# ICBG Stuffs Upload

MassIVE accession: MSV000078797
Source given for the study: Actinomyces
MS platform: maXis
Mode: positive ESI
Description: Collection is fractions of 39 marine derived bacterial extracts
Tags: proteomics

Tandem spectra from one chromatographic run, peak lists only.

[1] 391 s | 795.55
795.64  0.233
795.54  1.000
773.62  0.147
723.55  0.155
688.09  0.142
606.71  0.181
600.26  0.246
587.78  0.129
581.15  0.147
568.83  0.121
537.47  0.159
522.79  0.142
497.25  0.185
488.91  0.129
479.33  0.159
448.85  0.125
425.82  0.151
346.85  0.138
308.97  0.220
265.10  0.151
204.97  0.224
155.01  0.159

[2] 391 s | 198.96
184.09  0.233
176.99  0.114
175.93  0.312
174.97  1.000
174.93  0.188
172.60  0.159
158.97  0.193
158.95  0.239
156.96  0.460
146.96  0.312
144.96  0.239
141.11  0.216
138.95  0.199
130.64  0.227
120.95  0.188
114.19  0.097
112.85  0.256
100.95  0.159
96.93  0.193
95.11  0.250
89.71  0.250
78.72  0.273

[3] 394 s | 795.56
795.68  0.166
795.62  0.182
795.54  1.000
787.27  0.177
692.42  0.198
669.66  0.262
566.68  0.203
538.48  0.182
537.45  0.171
470.78  0.198
426.83  0.139
385.23  0.230
354.28  0.107
352.22  0.171
349.28  0.086
349.15  0.070
282.02  0.193
226.95  0.182
213.10  0.177
138.13  0.203
119.28  0.278
106.31  0.187

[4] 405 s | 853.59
853.60  1.000
853.59  0.493
853.51  0.211
808.00  0.388
768.26  0.211
753.48  0.217
730.70  0.217
705.51  0.217
702.70  0.224
644.70  0.237
642.97  0.217
593.75  0.263
552.76  0.197
526.20  0.243
523.38  0.211
491.24  0.296
364.99  0.276
347.18  0.211
330.90  0.243
287.01  0.224
228.90  0.362
135.62  0.270

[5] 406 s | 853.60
853.58  1.000
853.50  0.149
853.33  0.160
808.99  0.160
730.90  0.192
685.27  0.207
651.52  0.138
612.83  0.287
597.29  0.160
594.32  0.197
563.96  0.144
552.26  0.144
488.81  0.213
460.99  0.170
426.81  0.149
357.15  0.207
327.26  0.192
301.12  0.234
287.00  0.186
237.80  0.138
178.12  0.245
158.96  0.271

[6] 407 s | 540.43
537.26  0.211
480.97  0.198
386.47  0.231
342.34  0.198
341.32  0.312
340.94  0.223
340.32  0.620
301.06  0.194
284.27  0.364
283.26  1.000
269.03  0.202
252.21  0.194
236.72  0.235
189.84  0.186
187.13  0.211
143.11  0.182
124.11  0.247
123.11  0.182
108.79  0.219
102.09  0.340
95.09  0.186
63.58  0.215

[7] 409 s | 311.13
300.85  0.083
297.09  0.090
287.92  0.414
279.40  0.083
272.91  0.331
203.06  0.323
201.09  0.406
168.04  0.286
161.09  0.263
136.04  0.263
135.05  1.000
131.09  0.353
115.03  0.451

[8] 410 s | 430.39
405.16  0.360
375.25  0.288
340.87  0.288
315.17  0.369
314.88  0.306
313.30  0.297
312.31  0.306
311.29  1.000
310.91  0.342
287.13  0.369
282.88  0.333
242.92  0.333
240.96  0.487
208.53  0.279
191.87  0.360
158.96  0.351
154.93  0.450
138.92  0.469
114.41  0.387
113.07  0.432
95.08  0.414
73.50  0.496

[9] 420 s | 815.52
815.70  0.130
815.51  1.000
799.32  0.130
729.40  0.119
677.70  0.152
659.58  0.116
643.75  0.119
550.25  0.144
531.76  0.148
526.75  0.148
513.34  0.126
469.37  0.152
463.24  0.181
442.97  0.116
360.89  0.123
349.17  0.148
336.11  0.162
321.17  0.155
305.15  0.152
303.16  0.119
283.02  0.148
247.20  0.152

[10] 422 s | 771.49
771.48  1.000
685.44  0.534
685.38  0.211
669.54  0.230
571.03  0.267
565.64  0.230
557.26  0.261
496.78  0.304
475.42  0.230
466.83  0.230
436.28  0.366
413.28  0.323
399.31  0.261
350.88  0.242
296.04  0.230
281.16  0.255
260.12  0.354
227.96  0.248
226.95  0.528
197.15  0.267
158.96  0.298
114.28  0.323

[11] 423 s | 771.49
771.49  1.000
727.29  0.184
575.77  0.225
527.21  0.152
524.28  0.164
496.38  0.180
463.39  0.180
367.25  0.184
362.93  0.180
342.84  0.156
325.15  0.152
324.86  0.152
301.15  0.152
227.95  0.156
227.13  0.184
226.95  0.180
209.07  0.168
188.65  0.152
133.98  0.193
109.10  0.156
90.98  0.164
56.29  0.176

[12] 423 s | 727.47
727.63  0.098
727.46  1.000
657.20  0.091
633.78  0.087
584.77  0.091
569.75  0.089
432.71  0.134
405.22  0.089
384.17  0.096
359.71  0.105
343.11  0.129
331.16  0.105
275.17  0.089
271.16  0.162
257.13  0.084
243.14  0.105
237.14  0.126
216.04  0.124
200.10  0.105
158.97  0.129
135.00  0.105
133.09  0.112

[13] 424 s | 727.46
727.46  1.000
657.46  0.144
641.61  0.131
636.73  0.114
600.79  0.127
570.74  0.154
557.48  0.141
532.77  0.124
526.90  0.147
498.75  0.127
463.25  0.118
437.18  0.124
375.19  0.206
351.18  0.134
344.86  0.131
333.19  0.160
308.89  0.180
287.16  0.131
277.13  0.150
258.92  0.160
245.15  0.160
199.10  0.147

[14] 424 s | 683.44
683.43  1.000
598.35  0.214
597.31  0.160
560.79  0.149
449.23  0.135
444.88  0.135
426.21  0.142
419.25  0.167
378.22  0.210
375.20  0.174
357.22  0.146
336.17  0.153
331.17  0.153
307.90  0.149
298.92  0.164
287.15  0.157
271.15  0.203
265.13  0.139
257.16  0.178
234.58  0.292
215.12  0.146
171.07  0.196

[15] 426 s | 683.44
683.57  0.121
683.55  0.100
683.43  1.000
683.14  0.083
623.54  0.083
597.33  0.163
588.83  0.091
557.30  0.105
425.19  0.078
419.22  0.072
411.23  0.087
366.89  0.080
332.18  0.076
324.87  0.085
324.15  0.080
307.16  0.072
234.93  0.082
214.12  0.080
199.09  0.112
186.08  0.087
136.00  0.071
97.04  0.080

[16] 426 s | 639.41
639.41  1.000
639.34  0.143
599.75  0.127
573.27  0.161
553.29  0.261
439.46  0.118
392.28  0.171
375.38  0.146
370.86  0.118
347.17  0.199
325.10  0.137
307.22  0.124
301.15  0.124
298.30  0.124
271.15  0.118
227.13  0.124
199.11  0.127
193.08  0.149
136.08  0.118
105.95  0.121
103.95  0.112
84.76  0.180

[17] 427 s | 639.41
639.41  1.000
608.16  0.095
575.08  0.089
563.35  0.083
553.29  0.290
507.21  0.089
442.24  0.097
407.20  0.093
403.24  0.102
364.85  0.097
357.14  0.091
344.86  0.089
333.24  0.078
331.16  0.093
316.18  0.078
280.12  0.093
226.14  0.083
224.49  0.081
199.11  0.091
183.11  0.089
155.06  0.174
141.05  0.081

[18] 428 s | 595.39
595.38  1.000
595.26  0.160
593.39  0.222
593.35  0.192
592.40  0.150
570.36  0.166
445.79  0.137
416.25  0.173
349.38  0.140
332.18  0.147
279.13  0.130
262.10  0.137
241.82  0.205
214.87  0.166
200.10  0.153
179.10  0.134
171.06  0.215
167.67  0.130
140.09  0.153
127.04  0.153
115.63  0.153
90.07  0.160

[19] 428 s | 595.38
595.38  1.000
557.97  0.119
509.26  0.312
499.85  0.110
497.22  0.110
485.06  0.101
469.24  0.159
375.58  0.135
332.22  0.114
322.92  0.119
304.84  0.099
200.10  0.117
172.06  0.103
171.06  0.110
170.09  0.137
169.09  0.101
166.09  0.103
157.09  0.103
142.06  0.119
138.44  0.119
116.04  0.128
90.98  0.108

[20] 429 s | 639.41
639.40  1.000
635.04  0.151
630.68  0.136
621.07  0.143
617.39  0.181
567.36  0.158
513.30  0.151
481.29  0.143
476.81  0.158
432.84  0.170
414.83  0.174
407.20  0.174
372.47  0.147
366.41  0.174
362.87  0.151
352.79  0.147
266.87  0.174
263.14  0.166
184.07  0.196
171.06  0.215
169.67  0.143
142.07  0.170

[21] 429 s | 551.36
551.43  0.214
551.36  1.000
536.14  0.210
531.40  0.165
521.07  0.176
465.25  0.157
462.36  0.154
425.21  0.142
372.86  0.169
364.87  0.176
345.21  0.161
343.15  0.150
305.24  0.195
299.10  0.169
264.12  0.142
210.08  0.139
206.87  0.154
185.08  0.150
160.98  0.154
140.98  0.154
127.04  0.195
116.23  0.150

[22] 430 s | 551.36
551.44  0.077
551.36  1.000
551.30  0.086
549.32  0.089
529.84  0.079
485.31  0.080
479.26  0.102
465.26  0.100
366.77  0.088
345.56  0.104
333.12  0.080
295.15  0.082
287.16  0.079
240.24  0.082
223.13  0.105
215.09  0.096
200.10  0.088
199.14  0.091
199.09  0.089
180.97  0.084
171.06  0.079
153.20  0.075

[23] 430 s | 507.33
507.33  1.000
505.33  0.147
469.03  0.114
463.32  0.177
423.24  0.131
421.21  0.114
404.95  0.111
389.27  0.121
381.17  0.163
381.14  0.150
371.15  0.193
362.84  0.157
362.73  0.157
304.09  0.186
301.88  0.150
259.23  0.118
241.91  0.163
240.93  0.124
208.88  0.167
179.07  0.144
106.95  0.144
65.86  0.134

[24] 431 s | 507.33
507.45  0.071
507.33  1.000
504.86  0.076
455.89  0.064
450.29  0.086
436.20  0.076
421.22  0.207
373.16  0.082
345.22  0.074
336.80  0.060
325.12  0.061
321.33  0.072
318.84  0.060
318.78  0.060
304.19  0.063
302.88  0.065
237.13  0.085
220.94  0.085
142.06  0.087
127.03  0.063
123.08  0.076
115.66  0.063

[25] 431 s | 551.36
551.35  1.000
551.26  0.164
492.74  0.183
472.83  0.206
465.23  0.156
452.21  0.172
259.11  0.187
253.15  0.172
230.11  0.218
207.38  0.206
199.11  0.214
175.14  0.164
173.11  0.183
171.06  0.202
158.96  0.214
146.16  0.156
143.09  0.172
133.81  0.168
128.96  0.214
125.10  0.172
106.09  0.160
91.63  0.160

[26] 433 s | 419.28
419.28  1.000
366.16  0.066
365.15  0.067
362.31  0.084
328.14  0.067
313.21  0.078
310.23  0.071
293.12  0.111
292.13  0.071
289.16  0.086
252.78  0.091
237.30  0.091
221.05  0.067
217.04  0.069
171.06  0.081
156.06  0.086
155.53  0.071
152.07  0.089
149.91  0.106
149.20  0.110
127.04  0.081
107.09  0.078

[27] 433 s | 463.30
463.31  1.000
439.86  0.056
425.05  0.060
419.19  0.052
415.23  0.056
377.20  0.153
376.72  0.053
338.17  0.098
337.19  0.059
331.75  0.055
322.17  0.058
303.20  0.053
274.10  0.062
243.11  0.062
229.38  0.062
200.10  0.051
149.10  0.065
127.03  0.063
111.05  0.051
106.95  0.051
88.78  0.053
50.88  0.075

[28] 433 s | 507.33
507.40  0.176
507.33  1.000
451.27  0.128
428.83  0.112
421.23  0.234
415.84  0.128
381.21  0.135
371.16  0.144
357.80  0.106
333.87  0.135
332.22  0.154
331.25  0.109
323.11  0.122
259.10  0.109
250.09  0.115
243.11  0.106
223.09  0.119
193.07  0.112
171.07  0.122
142.06  0.106
139.07  0.141
118.46  0.160

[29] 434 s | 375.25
375.25  1.000
375.13  0.119
373.25  0.115
373.16  0.104
370.35  0.108
289.16  0.196
263.13  0.235
262.54  0.108
249.11  0.135
248.11  0.150
223.93  0.112
217.08  0.135
209.06  0.096
177.06  0.165
174.93  0.123
171.07  0.161
168.80  0.142
140.05  0.077
120.58  0.077
110.02  0.185
89.31  0.112
76.55  0.169

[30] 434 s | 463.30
463.40  0.128
463.30  1.000
437.19  0.079
403.22  0.075
386.93  0.097
359.22  0.087
359.10  0.093
351.28  0.075
345.85  0.071
338.16  0.085
337.20  0.085
319.19  0.093
288.62  0.075
240.10  0.075
204.11  0.085
199.09  0.148
193.09  0.077
190.18  0.085
186.09  0.075
184.02  0.095
179.13  0.095
161.21  0.085

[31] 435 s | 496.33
496.69  0.219
496.39  0.292
496.33  1.000
445.23  0.252
420.80  0.278
398.18  0.424
394.33  0.430
385.16  0.245
369.15  0.292
360.89  0.285
331.22  0.252
322.87  0.324
269.16  0.219
263.24  0.225
240.86  0.212
226.95  0.232
208.89  0.338
193.08  0.265
166.03  0.305
158.97  0.424
139.09  0.232
57.56  0.311

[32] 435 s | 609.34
609.34  1.000
471.39  0.107
466.81  0.118
454.31  0.135
373.22  0.129
361.90  0.121
339.10  0.143
333.03  0.135
331.22  0.169
320.91  0.112
305.17  0.110
279.13  0.149
271.01  0.135
270.97  0.124
257.22  0.107
249.12  0.132
230.94  0.124
200.96  0.107
195.11  0.121
193.13  0.169
158.97  0.110
103.61  0.157

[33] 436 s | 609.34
609.34  1.000
606.88  0.107
601.67  0.149
553.11  0.101
517.80  0.107
504.81  0.156
463.19  0.101
453.28  0.131
349.15  0.116
347.27  0.101
334.92  0.101
331.21  0.104
305.21  0.107
293.79  0.159
283.25  0.125
273.15  0.101
237.86  0.159
226.96  0.183
207.04  0.104
200.95  0.168
197.08  0.128
56.83  0.110

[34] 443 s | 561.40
561.48  0.199
561.44  0.209
561.40  1.000
559.37  0.178
559.31  0.173
543.42  0.204
475.29  0.262
401.90  0.257
359.14  0.199
358.15  0.188
357.14  0.387
351.21  0.183
334.86  0.246
319.19  0.215
314.87  0.209
251.09  0.188
249.17  0.173
177.09  0.246
161.03  0.257
158.96  0.283
100.38  0.241
46.29  0.241

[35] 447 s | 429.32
429.37  0.109
429.32  1.000
413.17  0.084
383.29  0.175
373.15  0.116
362.84  0.122
358.13  0.125
323.20  0.112
311.29  0.125
251.85  0.094
226.94  0.106
222.93  0.091
162.65  0.131
160.72  0.059
158.96  0.134
152.09  0.128
149.09  0.122
148.12  0.119
140.96  0.103
135.04  0.162
95.86  0.078
84.47  0.125

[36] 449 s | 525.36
525.35  1.000
523.32  0.091
522.35  0.121
470.28  0.106
448.29  0.095
437.29  0.140
393.21  0.193
385.26  0.167
375.20  0.099
371.16  0.102
359.66  0.099
344.84  0.186
340.88  0.125
337.19  0.133
332.85  0.167
324.87  0.125
322.86  0.155
267.94  0.102
249.17  0.129
240.94  0.110
144.03  0.178
133.28  0.250

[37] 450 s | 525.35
525.35  1.000
525.28  0.298
523.43  0.248
522.37  0.380
481.35  0.314
471.30  0.355
448.28  0.331
435.23  0.273
425.28  0.248
398.88  0.264
363.21  0.240
359.26  0.446
342.27  0.281
306.84  0.248
277.13  0.248
266.15  0.264
252.88  0.264
233.93  0.355
182.09  0.372
168.05  0.298
125.00  0.405
101.05  0.306

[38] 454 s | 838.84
808.58  0.260
791.52  0.170
660.81  0.200
638.39  0.179
595.97  0.204
564.77  0.196
557.69  0.192
430.92  0.226
378.86  0.166
366.90  0.166
362.93  0.166
321.16  0.174
304.90  0.170
302.19  0.196
294.93  0.162
261.04  0.162
260.73  0.247
247.00  0.162
226.95  1.000
218.38  0.187
158.96  0.192
113.43  0.192

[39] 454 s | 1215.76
1215.87  0.614
1215.75  0.702
1212.83  0.737
1204.19  0.649
1083.70  0.807
1021.84  0.684
944.26  0.754
769.04  0.807
762.96  0.825
736.78  0.842
693.05  0.790
614.73  0.719
571.85  0.825
385.19  0.649
308.92  1.000
293.18  0.754
251.22  0.842
227.07  0.544
226.95  0.702
200.95  0.737
174.94  0.842
158.96  0.842

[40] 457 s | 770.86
768.76  0.310
767.47  0.370
767.02  0.223
676.57  0.283
569.28  0.217
567.86  0.239
559.46  0.217
544.77  0.223
516.36  0.272
495.27  0.288
417.21  0.250
382.85  0.207
375.21  0.261
340.69  0.234
320.10  0.277
226.95  1.000
192.14  0.196
160.97  0.228
158.97  0.429
140.40  0.228
137.06  0.223
136.11  0.228

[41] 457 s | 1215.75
1215.75  0.898
1177.58  0.837
1058.65  0.816
994.21  0.653
947.69  0.918
912.73  1.000
888.45  0.979
879.18  0.979
876.01  0.755
853.85  0.694
828.77  0.775
766.32  0.673
754.71  0.796
738.75  0.735
685.54  0.979
669.19  0.775
558.00  0.775
418.96  0.694
359.52  0.755
277.14  0.735
226.96  0.857
127.10  0.673

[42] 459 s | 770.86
733.49  0.300
696.61  0.259
554.47  0.282
517.41  0.259
503.80  0.224
417.35  0.276
362.95  0.394
349.23  0.282
329.24  0.247
294.94  0.235
270.91  0.229
227.95  0.253
226.95  1.000
220.92  0.218
216.76  0.347
196.27  0.253
195.23  0.329
193.05  0.229
111.04  0.235
87.40  0.224
75.74  0.247
50.35  0.247

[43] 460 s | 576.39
576.38  1.000
574.53  0.239
573.33  0.358
507.34  0.245
449.28  0.245
373.25  0.352
371.16  0.277
349.16  0.264
342.49  0.251
339.14  0.283
330.89  0.346
319.16  0.302
299.19  0.308
277.18  0.289
277.14  0.327
260.22  0.264
253.13  0.289
251.09  0.296
223.16  0.352
217.07  0.283
209.07  0.258
200.96  0.258

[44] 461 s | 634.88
633.33  0.285
632.86  0.451
605.37  0.306
604.38  0.306
598.88  0.361
598.39  0.306
494.39  0.299
434.90  0.299
414.30  0.361
363.28  0.312
353.83  0.292
340.25  0.285
312.87  0.312
277.11  0.354
263.07  0.354
239.05  0.285
226.95  0.674
202.19  0.312
194.09  0.368
158.97  1.000
121.47  0.354
73.49  0.465

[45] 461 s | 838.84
828.71  0.340
777.51  0.340
710.48  0.264
551.89  0.271
523.37  0.257
498.88  0.340
430.91  0.375
388.12  0.271
368.15  0.292
362.92  0.535
294.95  0.264
253.10  0.264
239.14  0.389
230.03  0.319
226.95  1.000
158.96  0.660
140.04  0.319
129.96  0.306
124.04  0.326
104.29  0.285
90.97  0.285
61.30  0.403

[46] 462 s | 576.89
576.88  1.000
576.70  0.642
541.86  0.627
470.87  0.881
461.26  0.716
453.31  0.657
389.30  0.597
371.16  0.791
371.11  0.612
370.98  0.582
345.19  0.597
330.60  0.761
317.13  0.582
268.95  0.925
263.12  0.642
252.89  0.657
220.94  0.567
201.09  0.657
164.07  0.716
123.12  0.597
96.84  0.642
45.10  0.582

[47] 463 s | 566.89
565.14  0.220
524.31  0.183
494.36  0.199
458.86  0.263
409.20  0.226
391.18  0.183
389.30  0.183
368.88  0.258
327.13  0.215
323.14  0.231
323.05  0.188
322.87  0.290
292.25  0.226
227.03  0.183
226.95  0.688
159.36  0.269
158.96  1.000
126.91  0.280
123.04  0.269
90.98  0.204
84.87  0.204
59.60  0.258

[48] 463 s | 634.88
634.74  0.169
614.43  0.140
567.41  0.136
549.33  0.179
522.83  0.159
513.37  0.136
490.41  0.123
463.24  0.140
454.30  0.239
444.28  0.150
407.15  0.146
393.23  0.123
391.17  0.120
371.15  0.156
362.92  0.126
351.17  0.123
349.27  0.143
294.14  0.163
279.12  0.120
227.95  0.206
226.95  1.000
158.96  0.246

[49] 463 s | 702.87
702.81  0.175
700.95  0.267
699.57  0.203
699.51  0.253
672.48  0.171
663.45  0.217
641.51  0.171
616.52  0.184
607.29  0.180
570.09  0.189
474.95  0.166
417.36  0.258
388.86  0.253
372.21  0.267
362.94  0.166
336.19  0.175
294.94  0.194
267.05  0.198
226.95  1.000
158.97  0.447
90.06  0.230
52.79  0.184

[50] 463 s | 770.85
755.46  0.206
701.39  0.202
628.84  0.225
588.75  0.216
543.42  0.188
486.28  0.174
450.29  0.206
442.70  0.183
418.25  0.216
398.20  0.183
362.92  0.206
360.90  0.197
349.26  0.174
331.17  0.225
305.18  0.220
297.00  0.206
288.92  0.188
253.11  0.211
248.20  0.193
226.95  1.000
209.04  0.183
158.96  0.243

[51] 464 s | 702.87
699.98  0.215
699.64  0.229
503.36  0.195
467.38  0.210
407.24  0.263
384.17  0.254
376.35  0.210
359.12  0.185
319.18  0.205
318.96  0.195
269.18  0.195
248.17  0.210
242.93  0.210
237.11  0.215
227.95  0.210
226.95  1.000
222.01  0.249
179.12  0.239
172.16  0.181
159.96  0.190
158.96  0.366
139.59  0.181

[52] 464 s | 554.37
554.46  0.566
554.42  0.528
554.36  1.000
552.44  0.368
549.10  0.538
509.38  0.311
493.26  0.490
481.24  0.415
434.82  0.255
417.18  0.349
289.11  0.311
283.89  0.340
281.14  0.396
273.11  0.396
251.10  0.264
246.56  0.302
240.91  0.274
226.95  0.425
226.05  0.321
175.99  0.311
167.11  0.472
119.72  0.396

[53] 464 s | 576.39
576.46  0.256
576.38  1.000
573.41  0.199
557.49  0.216
505.32  0.222
422.85  0.222
402.83  0.250
375.32  0.222
374.18  0.199
373.77  0.216
372.16  0.222
364.18  0.227
314.16  0.222
312.88  0.420
304.92  0.205
298.91  0.216
260.00  0.261
257.14  0.290
245.07  0.307
230.92  0.273
135.05  0.256
127.54  0.199

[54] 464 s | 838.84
666.90  0.281
644.75  0.302
531.40  0.233
468.87  0.212
444.82  0.228
430.91  0.228
423.19  0.254
406.95  0.217
365.18  0.249
362.93  0.376
334.89  0.291
311.07  0.238
286.98  0.243
268.98  0.228
228.95  0.376
227.95  0.259
226.95  1.000
193.08  0.243
174.10  0.201
158.96  0.222
109.47  0.206
76.52  0.222

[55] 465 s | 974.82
936.67  0.248
845.67  0.302
769.64  0.302
720.26  0.329
609.18  0.262
595.87  0.255
498.89  0.483
432.92  0.369
430.93  0.819
430.35  0.295
424.91  0.295
378.26  0.269
371.15  0.295
365.01  0.275
362.92  0.510
350.54  0.289
329.07  0.356
323.15  0.282
226.95  1.000
158.97  0.738
145.16  0.282
111.29  0.295

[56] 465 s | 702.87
702.62  0.358
700.46  0.249
699.46  0.388
698.47  0.273
682.40  0.242
671.45  0.236
641.48  0.279
592.83  0.230
567.42  0.224
560.79  0.236
556.51  0.303
517.27  0.279
503.42  0.273
421.22  0.224
362.92  0.291
303.23  0.260
228.96  0.327
226.95  1.000
216.98  0.273
158.97  0.727
125.02  0.370
97.92  0.352

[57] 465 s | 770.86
768.45  0.200
767.50  0.181
767.02  0.190
733.36  0.190
705.25  0.176
682.56  0.176
657.45  0.181
628.01  0.181
578.33  0.249
529.42  0.205
465.28  0.181
402.26  0.249
365.01  0.219
362.92  0.444
233.07  0.239
227.96  0.205
226.95  1.000
199.90  0.185
162.20  0.200
158.96  0.361
110.23  0.317
90.98  0.210

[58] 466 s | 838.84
838.75  0.214
442.31  0.204
433.35  0.219
430.92  0.228
430.84  0.252
430.07  0.194
415.29  0.199
375.32  0.209
362.92  0.335
309.15  0.219
291.27  0.238
286.99  0.199
226.95  1.000
226.80  0.301
206.84  0.209
198.02  0.248
170.43  0.248
158.96  0.248
100.69  0.228
91.55  0.199
70.71  0.238
56.58  0.214

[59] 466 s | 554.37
554.37  1.000
554.26  0.611
552.37  0.722
551.38  0.500
551.34  0.500
473.32  0.472
448.30  0.500
420.23  0.472
371.17  0.625
355.72  0.542
325.15  0.486
324.86  0.583
324.18  0.708
323.89  0.542
312.87  0.514
298.35  0.542
271.16  0.500
269.07  0.556
222.90  0.556
165.17  0.625
158.96  0.611
114.86  0.486

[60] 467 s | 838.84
835.33  0.434
810.51  0.280
637.55  0.301
619.45  0.329
529.47  0.301
442.84  0.301
435.90  0.308
371.75  0.273
362.92  1.000
343.23  0.350
333.16  0.280
328.17  0.287
296.93  0.287
294.94  0.308
226.95  0.608
226.68  0.406
158.98  0.343
158.96  0.399
157.99  0.315
156.91  0.308
124.46  0.308
69.21  0.392

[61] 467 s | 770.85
770.68  0.105
734.46  0.108
726.96  0.113
707.44  0.105
686.11  0.113
669.94  0.129
641.51  0.105
626.43  0.108
506.34  0.126
492.07  0.132
432.89  0.113
277.18  0.103
269.10  0.105
251.12  0.105
242.94  0.145
226.95  1.000
219.05  0.147
176.00  0.126
174.99  0.113
135.12  0.118
73.74  0.129
57.46  0.124

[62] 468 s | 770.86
768.99  0.145
768.35  0.139
767.40  0.132
735.48  0.139
617.08  0.145
574.29  0.125
569.10  0.152
463.51  0.149
431.15  0.125
362.95  0.142
295.95  0.142
294.94  0.179
288.13  0.139
229.37  0.125
226.95  1.000
219.14  0.149
192.11  0.132
158.96  0.314
156.99  0.145
141.79  0.172
113.05  0.135
68.69  0.122

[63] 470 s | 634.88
633.37  0.297
618.51  0.290
565.40  0.323
532.38  0.290
521.45  0.303
498.30  0.323
437.21  0.310
431.78  0.297
379.29  0.297
330.78  0.355
304.24  0.271
227.95  0.316
226.95  1.000
196.03  0.284
195.52  0.310
189.09  0.271
160.97  0.271
159.99  0.355
158.96  0.709
140.37  0.342
124.13  0.271
90.98  0.323
